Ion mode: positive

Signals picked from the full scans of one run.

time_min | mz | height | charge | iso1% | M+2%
9.97 | 159.973 | 1.3e1 | - | - | -
9.98 | 128.950 | 3.9e1 | - | - | -
9.98 | 102.011 | 8.1e0 | - | - | -
10.00 | 130.008 | 1.6e1 | - | - | -
10.00 | 100.013 | 7.1e0 | - | - | -
10.00 | 241.886 | 1.4e1 | - | - | -
10.00 | 112.960 | 1.1e1 | - | - | -
10.03 | 139.984 | 2.8e1 | - | - | -
10.03 | 117.962 | 9.0e0 | - | - | -
10.03 | 187.962 | 7.1e0 | - | - | -
10.05 | 128.954 | 4.1e1 | - | - | -
10.05 | 111.984 | 2.5e1 | - | - | -
10.05 | 169.979 | 1.2e1 | - | - | -
10.07 | 461.272 | 2.1e1 | - | - | -
10.07 | 171.996 | 8.1e0 | - | - | -
10.08 | 415.207 | 5.0e1 | - | - | -
10.08 | 139.988 | 2.7e1 | - | - | -
10.09 | 115.966 | 2.4e1 | - | - | -
10.09 | 182.982 | 2.0e1 | - | - | -
10.10 | 112.514 | 1.4e1 | - | - | -
10.10 | 102.015 | 1.3e1 | - | - | -
10.10 | 101.069 | 7.1e0 | - | - | -
10.12 | 243.883 | 1.1e1 | - | - | -
10.14 | 113.014 | 1.3e1 | - | - | -
10.15 | 117.934 | 7.3e0 | - | - | -
10.15 | 101.066 | 7.1e0 | - | - | -
10.16 | 157.999 | 2.1e1 | - | - | -
10.17 | 346.293 | 5.5e1 | - | - | -
10.17 | 149.126 | 6.1e0 | - | - | -
10.18 | 337.233 | 4.3e1 | - | - | -
10.18 | 184.988 | 2.3e1 | - | - | -
10.20 | 360.314 | 5.2e1 | - | - | -
10.20 | 186.961 | 3.7e1 | - | - | -
10.20 | 111.517 | 1.1e1 | - | - | -
10.21 | 169.976 | 1.2e1 | - | - | -
10.22 | 141.960 | 4.6e1 | - | - | -
10.22 | 141.963 | 5.4e1 | - | - | -
10.24 | 111.985 | 1.8e1 | - | - | -
10.24 | 130.008 | 1.7e1 | - | - | -
10.25 | 158.002 | 2.7e1 | - | - | -
10.25 | 1032.525 | 7.1e0 | - | - | -
10.26 | 139.992 | 2.7e1 | - | - | -
10.26 | 110.520 | 7.2e0 | - | - | -
10.27 | 111.521 | 2.0e1 | - | - | -
10.27 | 338.236 | 9.1e0 | - | - | -
10.27 | 111.981 | 2.0e1 | - | - | -
10.27 | 145.928 | 1.1e1 | - | - | -
10.27 | 382.259 | 7.2e0 | - | - | -
10.28 | 390.323 | 3.4e1 | - | - | -
10.28 | 381.263 | 2.5e1 | - | - | -
10.28 | 135.119 | 2.1e1 | - | - | -
10.29 | 346.296 | 4.6e1 | - | - | -
10.29 | 128.952 | 3.5e1 | - | - | -
10.29 | 154.990 | 1.7e1 | - | - | -
10.29 | 182.974 | 1.6e1 | - | - | -
10.30 | 571.233 | 2.3e1 | - | - | -
10.30 | 415.209 | 1.7e1 | - | - | -
10.31 | 158.006 | 2.7e1 | - | - | -
10.31 | 705.824 | 2.6e1 | - | - | -
10.32 | 515.318 | 3.4e1 | - | - | -
10.32 | 191.176 | 2.3e1 | - | - | -
10.32 | 573.232 | 1.3e1 | - | - | -
10.33 | 569.237 | 2.9e1 | - | - | -
10.33 | 705.334 | 4.1e1 | - | - | -
10.33 | 677.365 | 4.1e1 | - | - | -
10.33 | 366.644 | 2.3e1 | - | - | -
10.33 | 733.281 | 2.2e1 | - | - | -
10.33 | 285.116 | 1.5e1 | - | - | -
10.33 | 779.293 | 8.1e0 | - | - | -
10.33 | 769.277 | 6.1e0 | - | - | -
10.34 | 115.965 | 2.4e1 | - | - | -
10.34 | 702.324 | 1.6e1 | - | - | -
10.34 | 309.200 | 1.6e1 | - | - | -
10.35 | 111.516 | 1.6e1 | - | - | -
10.36 | 113.016 | 1.1e1 | - | - | -
10.36 | 365.643 | 1.0e1 | - | - | -
10.36 | 407.195 | 9.1e0 | - | - | -
10.36 | 830.202 | 7.1e0 | - | - | -
10.37 | 151.098 | 9.7e0 | - | - | -
10.38 | 404.337 | 5.5e1 | - | - | -
10.38 | 390.317 | 5.0e1 | 1 | 23 | -
10.38 | 376.312 | 1.9e1 | - | - | -
10.38 | 186.960 | 4.0e1 | - | - | -
10.39 | 165.982 | 1.0e1 | - | - | -
10.40 | 381.258 | 3.1e1 | - | - | -
10.40 | 102.021 | 1.1e1 | - | - | -
10.40 | 100.015 | 7.1e0 | - | - | -
10.42 | 145.948 | 1.3e1 | - | - | -
10.42 | 125.971 | 8.1e0 | - | - | -
10.44 | 245.886 | 6.1e0 | - | - | -
10.45 | 111.981 | 2.0e1 | - | - | -
10.46 | 112.516 | 1.9e1 | - | - | -
10.46 | 142.970 | 8.5e0 | - | - | -
10.46 | 448.359 | 7.6e0 | - | - | -
10.47 | 153.978 | 8.1e0 | - | - | -
10.47 | 143.043 | 6.1e0 | - | - | -
10.48 | 130.964 | 3.7e1 | - | - | -
10.50 | 492.269 | 3.9e1 | - | - | -
10.50 | 521.266 | 3.2e1 | - | - | -
10.50 | 412.206 | 1.6e1 | - | - | -
10.52 | 171.995 | 7.1e0 | - | - | -
10.54 | 184.985 | 1.9e1 | - | - | -
10.54 | 137.984 | 7.1e0 | - | - | -
10.54 | 142.961 | 6.1e0 | - | - | -
10.55 | 127.972 | 7.1e0 | - | - | -
10.55 | 154.995 | 1.6e1 | - | - | -
10.55 | 156.995 | 7.1e0 | - | - | -
10.55 | 144.980 | 6.1e0 | - | - | -
10.56 | 113.016 | 1.2e1 | - | - | -
10.57 | 279.227 | 8.7e0 | - | - | -
10.58 | 515.318 | 4.1e1 | - | - | -
10.58 | 241.883 | 1.3e1 | - | - | -
10.58 | 369.135 | 9.1e0 | - | - | -
10.58 | 140.956 | 8.1e0 | - | - | -
10.59 | 704.315 | 3.4e1 | - | - | -
10.59 | 696.385 | 2.1e1 | - | - | -
10.59 | 309.205 | 1.3e1 | - | - | -
10.59 | 730.767 | 6.1e0 | - | - | -
10.60 | 186.953 | 3.0e1 | - | - | -
10.60 | 677.367 | 2.6e1 | - | - | -
10.60 | 243.208 | 1.7e1 | - | - | -
10.60 | 358.157 | 8.1e0 | - | - | -
10.60 | 262.217 | 1.6e1 | - | - | -
10.60 | 102.092 | 9.8e0 | - | - | -
10.61 | 705.323 | 4.3e1 | 2 | 61 | -
10.62 | 571.237 | 1.9e1 | - | - | -
10.62 | 569.228 | 1.6e1 | - | - | -
10.62 | 269.169 | 8.1e0 | - | - | -
10.63 | 595.287 | 3.9e1 | - | - | -
10.63 | 701.331 | 3.4e1 | - | - | -
10.63 | 659.359 | 3.1e1 | - | - | -
10.64 | 139.991 | 2.9e1 | - | - | -
10.64 | 728.298 | 9.1e0 | - | - | -
10.65 | 577.270 | 2.4e1 | - | - | -
10.65 | 140.991 | 1.5e1 | - | - | -
10.65 | 117.958 | 9.4e0 | - | - | -
10.66 | 182.191 | 6.1e0 | - | - | -
10.67 | 113.016 | 1.7e1 | - | - | -
10.67 | 142.990 | 1.0e1 | - | - | -
10.70 | 139.986 | 3.3e1 | - | - | -
10.70 | 184.986 | 2.4e1 | - | - | -
10.70 | 102.086 | 6.4e0 | - | - | -
10.71 | 113.966 | 5.2e1 | - | - | -
10.71 | 520.325 | 4.7e1 | - | - | -
10.71 | 130.967 | 3.1e1 | - | - | -
10.71 | 412.203 | 1.9e1 | - | - | -
10.71 | 130.008 | 1.1e1 | - | - | -
10.71 | 112.959 | 1.0e1 | - | - | -
10.71 | 141.001 | 9.1e0 | - | - | -
10.72 | 111.983 | 1.8e1 | - | - | -
10.73 | 158.002 | 2.7e1 | - | - | -
10.73 | 275.195 | 2.4e1 | - | - | -
10.76 | 452.236 | 2.4e1 | - | - | -
10.76 | 165.985 | 7.2e0 | - | - | -
10.77 | 100.508 | 3.2e1 | - | - | -
10.80 | 143.961 | 1.9e1 | - | - | -
10.81 | 260.894 | 6.1e0 | - | - | -
10.82 | 112.516 | 1.4e1 | - | - | -
10.82 | 159.970 | 1.0e1 | - | - | -
10.82 | 110.016 | 3.1e1 | - | - | -
10.82 | 130.008 | 1.6e1 | - | - | -
10.83 | 520.259 | 3.5e1 | - | - | -
10.83 | 115.969 | 2.3e1 | - | - | -
10.83 | 143.037 | 7.2e0 | - | - | -
10.84 | 128.951 | 3.3e1 | - | - | -
10.84 | 117.955 | 1.4e1 | - | - | -
10.84 | 165.982 | 1.1e1 | - | - | -
10.86 | 130.012 | 1.1e1 | - | - | -
10.87 | 241.886 | 1.6e1 | - | - | -
10.87 | 182.978 | 1.8e1 | - | - | -
10.87 | 156.986 | 1.2e1 | - | - | -
10.87 | 101.071 | 1.1e1 | - | - | -
10.89 | 171.998 | 6.1e0 | - | - | -
10.90 | 102.014 | 1.5e1 | - | - | -
10.91 | 186.960 | 3.7e1 | 1 | 6 | -
10.93 | 243.885 | 8.1e0 | - | - | -
10.93 | 139.988 | 3.3e1 | - | - | -
10.94 | 154.993 | 1.8e1 | - | - | -
10.96 | 182.974 | 1.8e1 | - | - | -
10.96 | 100.008 | 7.1e0 | - | - | -
10.97 | 111.981 | 1.2e1 | - | - | -
10.98 | 165.981 | 1.2e1 | - | - | -
10.98 | 149.129 | 6.8e0 | - | - | -
10.99 | 332.143 | 6.1e0 | - | - | -
11.00 | 577.273 | 3.1e1 | 1 | 51 | -
11.00 | 259.211 | 1.3e1 | - | - | -
11.00 | 140.998 | 1.3e1 | - | - | -
11.00 | 112.513 | 9.1e0 | - | - | -
11.02 | 331.139 | 2.4e1 | - | - | -
11.03 | 333.139 | 2.1e1 | - | - | -
11.04 | 110.019 | 3.4e1 | - | - | -
11.04 | 128.955 | 3.2e1 | - | - | -
11.05 | 130.006 | 1.5e1 | - | - | -
11.05 | 100.012 | 9.1e0 | - | - | -
11.06 | 159.966 | 1.4e1 | - | - | -
11.07 | 184.986 | 2.8e1 | - | - | -
11.07 | 138.982 | 6.1e0 | - | - | -
11.08 | 144.986 | 7.1e0 | - | - | -
11.09 | 355.278 | 8.1e0 | - | - | -
11.10 | 112.519 | 1.3e1 | - | - | -
11.10 | 117.967 | 9.1e0 | - | - | -
11.12 | 307.195 | 1.3e1 | - | - | -
11.13 | 130.009 | 1.4e1 | - | - | -
11.14 | 186.957 | 3.2e1 | - | - | -
11.14 | 528.243 | 1.6e1 | - | - | -
11.14 | 733.196 | 6.1e0 | - | - | -
11.15 | 559.164 | 4.3e1 | 1 | 36 | -
11.15 | 469.114 | 2.1e1 | - | - | -
11.15 | 335.253 | 2.0e1 | - | - | -
11.15 | 563.171 | 1.4e1 | - | - | -
11.15 | 102.088 | 6.1e0 | - | - | -
11.15 | 1009.508 | 4.4e1 | - | - | -
11.15 | 155.000 | 2.1e1 | - | - | -
11.15 | 117.957 | 6.1e0 | - | - | -
11.16 | 558.168 | 4.5e1 | - | - | -
11.17 | 111.981 | 1.7e1 | - | - | -
11.17 | 562.193 | 1.2e1 | - | - | -
11.18 | 241.883 | 1.4e1 | - | - | -
11.18 | 145.955 | 1.0e1 | - | - | -
11.18 | 600.170 | 7.1e0 | - | - | -
11.18 | 144.986 | 6.1e0 | - | - | -
11.19 | 115.965 | 2.7e1 | - | - | -
11.20 | 141.961 | 4.7e1 | - | - | -
11.20 | 128.954 | 3.3e1 | - | - | -
11.21 | 337.272 | 4.8e1 | - | - | -
11.22 | 139.989 | 2.6e1 | - | - | -
11.22 | 154.994 | 1.5e1 | - | - | -
11.22 | 112.962 | 9.9e0 | - | - | -
11.23 | 100.508 | 3.0e1 | - | - | -
11.24 | 100.014 | 1.1e1 | - | - | -
11.24 | 169.984 | 1.0e1 | - | - | -
11.25 | 619.246 | 1.9e1 | - | - | -
11.25 | 392.173 | 1.6e1 | - | - | -
11.26 | 452.236 | 3.9e1 | - | - | -
11.26 | 521.626 | 6.1e0 | - | - | -
11.26 | 184.071 | 1.4e1 | - | - | -
11.26 | 502.329 | 7.1e0 | - | - | -
11.27 | 140.958 | 8.1e0 | - | - | -
11.28 | 113.965 | 4.7e1 | - | - | -
11.28 | 622.255 | 1.1e1 | - | - | -
11.28 | 223.984 | 8.1e0 | - | - | -
11.29 | 140.994 | 2.1e1 | - | - | -
11.29 | 111.979 | 1.1e1 | - | - | -
11.30 | 620.241 | 8.1e0 | - | - | -
11.31 | 139.986 | 3.4e1 | - | - | -
11.31 | 542.318 | 2.3e1 | - | - | -
11.31 | 581.296 | 2.8e1 | - | - | -
11.31 | 562.289 | 2.0e1 | - | - | -
11.31 | 287.621 | 1.3e1 | - | - | -
11.31 | 638.202 | 1.2e1 | - | - | -
11.31 | 639.191 | 1.0e1 | - | - | -
11.32 | 141.960 | 5.6e1 | - | - | -
11.32 | 128.951 | 2.5e1 | - | - | -
11.32 | 143.964 | 2.4e1 | - | - | -
11.32 | 604.247 | 1.4e1 | - | - | -
11.33 | 165.989 | 1.0e1 | - | - | -
11.33 | 100.009 | 8.8e0 | - | - | -
11.34 | 582.282 | 1.3e1 | - | - | -
11.34 | 112.962 | 1.3e1 | - | - | -
11.35 | 112.965 | 1.4e1 | - | - | -
11.36 | 406.169 | 1.0e1 | - | - | -
11.37 | 581.276 | 2.4e1 | - | - | -
11.37 | 544.263 | 7.1e0 | - | - | -
11.37 | 261.220 | 4.8e1 | - | - | -
11.37 | 113.019 | 1.3e1 | - | - | -
11.37 | 153.991 | 9.1e0 | - | - | -
11.38 | 571.252 | 1.2e1 | - | - | -
11.38 | 130.008 | 1.1e1 | - | - | -
11.39 | 113.964 | 4.7e1 | - | - | -
11.39 | 354.274 | 4.6e1 | - | - | -
11.40 | 130.004 | 1.0e1 | - | - | -
11.41 | 113.014 | 1.8e1 | - | - | -
11.42 | 158.965 | 5.7e1 | - | - | -
11.42 | 101.069 | 1.1e1 | - | - | -
11.42 | 243.879 | 8.1e0 | - | - | -
11.42 | 139.988 | 3.8e1 | - | - | -
11.42 | 337.271 | 3.4e1 | - | - | -
11.43 | 158.001 | 2.2e1 | - | - | -
11.43 | 124.956 | 6.1e0 | - | - | -
11.44 | 140.992 | 1.4e1 | - | - | -
11.45 | 141.966 | 4.1e1 | - | - | -
11.47 | 111.520 | 3.6e1 | - | - | -
11.47 | 128.953 | 2.4e1 | - | - | -
11.48 | 560.172 | 1.9e1 | - | - | -
11.48 | 293.208 | 9.1e0 | - | - | -
11.48 | 259.208 | 4.0e1 | - | - | -
11.48 | 241.190 | 1.6e1 | - | - | -
11.48 | 443.184 | 1.1e1 | - | - | -
11.49 | 505.250 | 4.9e1 | 1 | 31 | -
11.49 | 600.171 | 1.1e1 | - | - | -
11.49 | 217.199 | 1.0e1 | - | - | -
11.50 | 528.236 | 2.0e1 | - | - | -
11.50 | 140.997 | 1.5e1 | - | - | -
11.50 | 111.979 | 1.3e1 | - | - | -
11.50 | 144.984 | 6.7e0 | - | - | -
11.51 | 334.241 | 4.5e1 | - | - | -
11.51 | 561.180 | 3.8e1 | - | - | -
11.51 | 619.260 | 1.5e1 | - | - | -
11.51 | 247.060 | 1.3e1 | - | - | -
11.52 | 529.236 | 3.0e1 | 1 | 40 | -
11.52 | 287.625 | 1.9e1 | - | - | -
11.52 | 278.615 | 8.1e0 | - | - | -
11.53 | 507.271 | 5.7e1 | 1 | 38 | -
11.53 | 540.752 | 1.0e1 | - | - | -
11.53 | 489.254 | 5.4e1 | - | - | -
11.53 | 184.987 | 2.5e1 | - | - | -
11.53 | 143.960 | 1.8e1 | - | - | -
11.54 | 143.963 | 1.9e1 | - | - | -
11.54 | 523.352 | 1.5e1 | - | - | -
11.54 | 101.504 | 8.1e0 | - | - | -
11.55 | 186.961 | 3.7e1 | - | - | -
11.55 | 158.002 | 2.1e1 | - | - | -
11.55 | 111.981 | 1.2e1 | - | - | -
11.55 | 490.267 | 1.1e1 | - | - | -
11.55 | 117.961 | 1.1e1 | - | - | -
11.56 | 452.234 | 3.8e1 | - | - | -
11.56 | 287.632 | 2.0e1 | - | - | -
11.58 | 635.195 | 2.9e1 | - | - | -
11.58 | 130.966 | 1.9e1 | - | - | -
11.59 | 125.970 | 7.1e0 | - | - | -
11.59 | 184.079 | 6.1e0 | - | - | -
11.59 | 497.316 | 3.9e1 | - | - | -
11.59 | 569.236 | 3.0e1 | - | - | -
11.59 | 546.360 | 2.7e1 | - | - | -
11.59 | 145.953 | 1.2e1 | - | - | -
11.59 | 114.965 | 6.1e0 | - | - | -
11.60 | 110.016 | 2.6e1 | - | - | -
11.60 | 100.011 | 1.3e1 | - | - | -
11.61 | 141.959 | 4.5e1 | - | - | -
11.61 | 560.367 | 3.4e1 | - | - | -
11.61 | 533.350 | 2.3e1 | - | - | -
11.61 | 405.270 | 1.1e1 | - | - | -
11.62 | 101.509 | 8.1e0 | - | - | -
11.62 | 534.336 | 7.1e0 | - | - | -
11.63 | 538.302 | 3.0e1 | - | - | -
11.63 | 632.187 | 2.3e1 | - | - | -
11.64 | 165.987 | 1.1e1 | - | - | -
11.64 | 406.176 | 9.1e0 | - | - | -
11.64 | 287.114 | 7.4e0 | - | - | -
11.64 | 511.238 | 7.1e0 | - | - | -
11.64 | 311.028 | 1.7e1 | - | - | -
11.64 | 101.072 | 1.2e1 | - | - | -
11.64 | 117.957 | 1.1e1 | - | - | -
11.64 | 547.364 | 9.1e0 | - | - | -
11.65 | 284.907 | 6.1e0 | - | - | -
11.66 | 130.011 | 1.3e1 | - | - | -
11.67 | 184.989 | 3.2e1 | - | - | -
11.69 | 110.518 | 1.0e1 | - | - | -
11.69 | 142.989 | 8.1e0 | - | - | -
11.69 | 102.025 | 7.1e0 | - | - | -
11.70 | 619.279 | 1.9e1 | - | - | -
11.70 | 113.015 | 1.7e1 | - | - | -
11.70 | 111.520 | 3.9e1 | - | - | -
11.70 | 256.912 | 7.1e0 | - | - | -
11.70 | 101.509 | 7.1e0 | - | - | -
11.71 | 112.519 | 2.0e1 | - | - | -
11.71 | 130.963 | 1.9e1 | - | - | -
11.71 | 112.958 | 1.1e1 | - | - | -
11.71 | 650.220 | 1.0e1 | - | - | -
11.73 | 114.965 | 7.1e0 | - | - | -
11.74 | 303.875 | 6.1e0 | - | - | -
11.75 | 156.989 | 1.2e1 | - | - | -
11.75 | 125.972 | 7.9e0 | - | - | -
11.76 | 114.019 | 6.1e0 | - | - | -
11.77 | 139.988 | 3.9e1 | - | - | -
11.78 | 1103.567 | 1.6e1 | - | - | -
11.79 | 1114.780 | 1.1e1 | - | - | -
11.79 | 306.280 | 1.0e1 | - | - | -
11.80 | 1103.042 | 1.4e1 | - | - | -
11.80 | 137.968 | 8.4e0 | - | - | -
11.81 | 101.070 | 1.1e1 | - | - | -
11.81 | 836.580 | 8.1e0 | - | - | -
11.81 | 113.965 | 5.0e1 | - | - | -
11.81 | 1103.783 | 1.2e1 | - | - | -
11.81 | 350.151 | 9.7e0 | - | - | -
11.83 | 141.959 | 4.2e1 | - | - | -
11.83 | 454.283 | 2.1e1 | - | - | -
11.83 | 145.953 | 1.9e1 | - | - | -
11.83 | 142.984 | 1.0e1 | - | - | -
11.83 | 102.506 | 6.1e0 | - | - | -
11.84 | 138.984 | 6.1e0 | - | - | -
11.85 | 115.969 | 2.9e1 | - | - | -
11.85 | 143.960 | 2.9e1 | - | - | -
11.85 | 114.011 | 7.1e0 | - | - | -
11.87 | 115.964 | 2.8e1 | - | - | -
11.87 | 112.517 | 2.3e1 | - | - | -
11.89 | 184.988 | 2.9e1 | - | - | -
11.90 | 158.966 | 4.9e1 | - | - | -
11.91 | 100.008 | 9.1e0 | - | - | -
11.91 | 561.180 | 9.1e0 | - | - | -
11.91 | 110.520 | 7.0e0 | - | - | -
11.92 | 471.253 | 3.0e1 | - | - | -
11.92 | 102.013 | 6.7e0 | - | - | -
11.92 | 709.488 | 6.1e0 | - | - | -
11.92 | 141.962 | 5.5e1 | - | - | -
11.92 | 471.229 | 1.5e1 | - | - | -
11.92 | 153.965 | 8.1e0 | - | - | -
11.93 | 130.967 | 1.7e1 | - | - | -
11.93 | 163.987 | 8.1e0 | - | - | -
11.94 | 433.235 | 4.5e1 | - | - | -
